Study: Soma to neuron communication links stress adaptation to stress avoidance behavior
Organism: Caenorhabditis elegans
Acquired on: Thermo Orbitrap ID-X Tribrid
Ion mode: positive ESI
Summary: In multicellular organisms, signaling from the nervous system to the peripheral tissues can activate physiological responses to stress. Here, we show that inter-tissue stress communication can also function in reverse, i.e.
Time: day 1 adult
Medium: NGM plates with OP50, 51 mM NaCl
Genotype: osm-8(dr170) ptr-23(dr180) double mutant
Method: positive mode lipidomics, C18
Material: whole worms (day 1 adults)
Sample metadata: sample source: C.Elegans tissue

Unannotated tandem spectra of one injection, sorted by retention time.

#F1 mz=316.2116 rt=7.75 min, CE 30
strong (>30%): 316.215 102.092 300.995 107.972 53.993 212.962

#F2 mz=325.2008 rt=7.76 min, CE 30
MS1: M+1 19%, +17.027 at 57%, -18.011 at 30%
strong (>30%): 110.336 123.080 102.421 193.457 315.491 57.615 98.980

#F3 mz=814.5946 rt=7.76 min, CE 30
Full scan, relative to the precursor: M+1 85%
strong (>30%): 184.073
weak (<5%): 185.077 86.096 186.078

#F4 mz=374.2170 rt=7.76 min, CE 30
strong (>30%): 88.112 51.962 60.996 59.060 273.123

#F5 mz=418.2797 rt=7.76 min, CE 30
strong (>30%): 88.112 83.078 97.066 88.962

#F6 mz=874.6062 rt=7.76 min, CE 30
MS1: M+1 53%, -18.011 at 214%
strong (>30%): 184.074
medium (5-30%): 224.273 414.975 155.054

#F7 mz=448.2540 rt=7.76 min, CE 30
strong (>30%): 88.112
medium (5-30%): 101.436 170.982 78.816 64.238 71.093 86.418

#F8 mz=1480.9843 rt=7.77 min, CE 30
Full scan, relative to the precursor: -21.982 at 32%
strong (>30%): 184.073
medium (5-30%): 1270.308 599.210 218.017

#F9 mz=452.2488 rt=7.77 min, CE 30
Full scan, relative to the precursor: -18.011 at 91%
strong (>30%): 57.034 139.583 239.150 101.004 52.656 84.667 127.628 247.500 63.098

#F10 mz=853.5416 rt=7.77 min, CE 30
strong (>30%): 184.073
medium (5-30%): 670.483 185.076
weak (<5%): 125.000 352.709 106.915

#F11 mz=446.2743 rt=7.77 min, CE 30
strong (>30%): 88.112 303.145 281.096
medium (5-30%): 102.128 362.986

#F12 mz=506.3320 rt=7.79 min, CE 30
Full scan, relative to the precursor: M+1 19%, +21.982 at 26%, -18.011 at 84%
strong (>30%): 88.112 142.988 160.687 82.751 87.286 87.356

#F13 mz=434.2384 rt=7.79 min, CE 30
strong (>30%): 88.112 137.228 151.774 106.215 141.192 236.557 197.281 227.475

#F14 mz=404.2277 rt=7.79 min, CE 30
strong (>30%): 88.112 246.343
medium (5-30%): 365.883 102.681 55.556 138.736

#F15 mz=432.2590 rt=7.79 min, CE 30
strong (>30%): 88.112 59.061
medium (5-30%): 221.556 337.400 56.172 59.839

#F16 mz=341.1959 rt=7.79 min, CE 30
strong (>30%): 72.177 168.341 136.053

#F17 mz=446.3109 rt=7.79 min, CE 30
strong (>30%): 88.112 59.060 101.728

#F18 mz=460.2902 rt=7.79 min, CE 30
strong (>30%): 159.065 119.086 88.112 68.999 165.128 64.987 59.061

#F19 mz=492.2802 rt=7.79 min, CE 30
strong (>30%): 59.060 88.112 401.325 351.958 60.078 459.221

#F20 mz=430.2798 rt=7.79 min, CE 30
strong (>30%): 88.112 230.264 236.232 424.676

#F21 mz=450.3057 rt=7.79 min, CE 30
strong (>30%): 88.112 176.010
medium (5-30%): 305.010 441.075

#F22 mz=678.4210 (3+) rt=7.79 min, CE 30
strong (>30%): 184.073 666.765 666.433 166.160
medium (5-30%): 285.185 667.100 917.568 917.062 850.541 216.123 633.693 1452.856 533.823 1504.486 334.165 169.460 336.800

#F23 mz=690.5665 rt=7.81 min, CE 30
strong (>30%): 184.073
medium (5-30%): 355.263
weak (<5%): 86.096

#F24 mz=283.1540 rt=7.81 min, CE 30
strong (>30%): 283.150 274.177 52.045 157.146

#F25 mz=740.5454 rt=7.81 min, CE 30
strong (>30%): 184.073
medium (5-30%): 88.112
weak (<5%): 86.097

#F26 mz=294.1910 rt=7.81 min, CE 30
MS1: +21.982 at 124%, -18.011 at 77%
strong (>30%): 118.272 252.083 82.117 210.112 67.626 53.550

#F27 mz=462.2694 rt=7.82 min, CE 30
strong (>30%): 88.111 97.065 102.127 320.862 204.035 87.080 59.061

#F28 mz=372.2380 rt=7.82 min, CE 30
strong (>30%): 88.112 102.128 143.905 63.063 308.198 110.903 350.943 307.828

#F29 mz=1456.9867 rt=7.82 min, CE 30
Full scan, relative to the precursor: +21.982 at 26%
strong (>30%): 184.073
medium (5-30%): 179.796 383.148

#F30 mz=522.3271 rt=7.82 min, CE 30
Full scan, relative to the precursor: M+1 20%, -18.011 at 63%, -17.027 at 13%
strong (>30%): 97.064 88.113 134.167 208.763 380.043

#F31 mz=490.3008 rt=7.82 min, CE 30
strong (>30%): 88.112 97.064 86.289 124.385 128.386

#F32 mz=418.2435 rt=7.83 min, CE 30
strong (>30%): 88.112 52.835 259.738

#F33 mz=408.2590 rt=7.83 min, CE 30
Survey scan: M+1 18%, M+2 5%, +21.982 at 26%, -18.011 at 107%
strong (>30%): 86.860 104.168 115.075 192.544 51.178 141.052 98.701 108.840 81.988

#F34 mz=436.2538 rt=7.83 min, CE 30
strong (>30%): 149.023
medium (5-30%): 318.782 113.061 123.080 326.788

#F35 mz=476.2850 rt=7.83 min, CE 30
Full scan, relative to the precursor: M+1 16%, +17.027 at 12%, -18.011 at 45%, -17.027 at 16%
strong (>30%): 59.061 88.112 372.187 253.197 442.186 272.187 82.902

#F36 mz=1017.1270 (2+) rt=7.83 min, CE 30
strong (>30%): 999.649 999.142 1000.132 166.159
medium (5-30%): 285.181 1833.131 999.883 298.201 892.588 216.123 892.088 325.728 940.075 217.276 176.555 201.894

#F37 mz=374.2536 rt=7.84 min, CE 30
strong (>30%): 88.112 339.863 52.933 122.159 192.198

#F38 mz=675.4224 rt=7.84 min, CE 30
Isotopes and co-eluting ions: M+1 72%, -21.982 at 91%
strong (>30%): 675.426 184.073
medium (5-30%): 226.111 154.124

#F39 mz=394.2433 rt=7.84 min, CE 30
strong (>30%): 195.126 121.805 68.977

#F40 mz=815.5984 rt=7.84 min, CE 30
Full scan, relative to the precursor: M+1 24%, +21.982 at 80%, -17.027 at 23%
strong (>30%): 184.073
medium (5-30%): 146.982 86.096
weak (<5%): 185.077 632.477 756.473 815.591 192.004

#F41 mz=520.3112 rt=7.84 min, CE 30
strong (>30%): 89.568 262.973 481.486 77.544

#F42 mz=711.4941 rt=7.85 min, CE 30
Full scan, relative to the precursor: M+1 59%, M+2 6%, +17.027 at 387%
strong (>30%): 570.455 285.243 184.075 417.255

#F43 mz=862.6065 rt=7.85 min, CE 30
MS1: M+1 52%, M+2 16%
strong (>30%): 184.073
weak (<5%): 804.557

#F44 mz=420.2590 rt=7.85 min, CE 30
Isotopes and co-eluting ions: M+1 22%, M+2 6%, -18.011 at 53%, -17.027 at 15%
strong (>30%): 56.644 97.064 75.386 135.149 100.440 54.002 182.651

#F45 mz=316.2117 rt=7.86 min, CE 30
strong (>30%): 316.216 249.300 82.406

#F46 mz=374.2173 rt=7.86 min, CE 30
strong (>30%): 88.112 62.594 83.931 139.421 133.543 52.942

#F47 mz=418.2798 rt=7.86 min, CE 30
strong (>30%): 88.112 97.065 327.157 385.389 102.926 153.919 218.970 74.096

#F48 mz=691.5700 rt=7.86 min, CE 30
strong (>30%): 184.073
medium (5-30%): 185.076 356.267
weak (<5%): 355.263 138.861 379.784 188.011

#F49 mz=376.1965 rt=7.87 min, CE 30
strong (>30%): 88.112 97.064 302.711 216.147

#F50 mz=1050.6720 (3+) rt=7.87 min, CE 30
strong (>30%): 1050.677
medium (5-30%): 216.123 1842.817 285.183 281.434 574.867 418.929

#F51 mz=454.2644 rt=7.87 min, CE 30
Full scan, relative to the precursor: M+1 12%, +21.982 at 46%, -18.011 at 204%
strong (>30%): 198.045 228.753 86.995 88.111

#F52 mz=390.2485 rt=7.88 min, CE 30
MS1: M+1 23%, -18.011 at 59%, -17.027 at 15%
strong (>30%): 149.023
medium (5-30%): 88.112 167.033 71.086

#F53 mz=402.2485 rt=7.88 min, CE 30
strong (>30%): 88.112 102.127 103.097 230.037 137.048

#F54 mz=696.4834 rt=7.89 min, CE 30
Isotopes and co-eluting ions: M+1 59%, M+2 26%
strong (>30%): 119.085
medium (5-30%): 133.065
weak (<5%): 129.055 184.072 567.977 89.096 234.022

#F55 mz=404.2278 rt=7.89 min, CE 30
strong (>30%): 88.112 99.044 123.966 57.897 249.304

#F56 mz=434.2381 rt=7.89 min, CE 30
strong (>30%): 88.112 332.909 74.096 326.689 277.288

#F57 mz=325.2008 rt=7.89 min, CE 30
strong (>30%): 123.081 71.748 121.101 120.375 72.319

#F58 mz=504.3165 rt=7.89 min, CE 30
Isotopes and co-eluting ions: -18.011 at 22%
strong (>30%): 88.112 59.060 83.066 427.895 130.994 63.056 170.079

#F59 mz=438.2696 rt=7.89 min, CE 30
strong (>30%): 239.148 133.086 282.021 132.071 197.931

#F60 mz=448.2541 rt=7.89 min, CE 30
strong (>30%): 88.112
medium (5-30%): 106.729 136.737 231.385 53.455 58.053 51.100
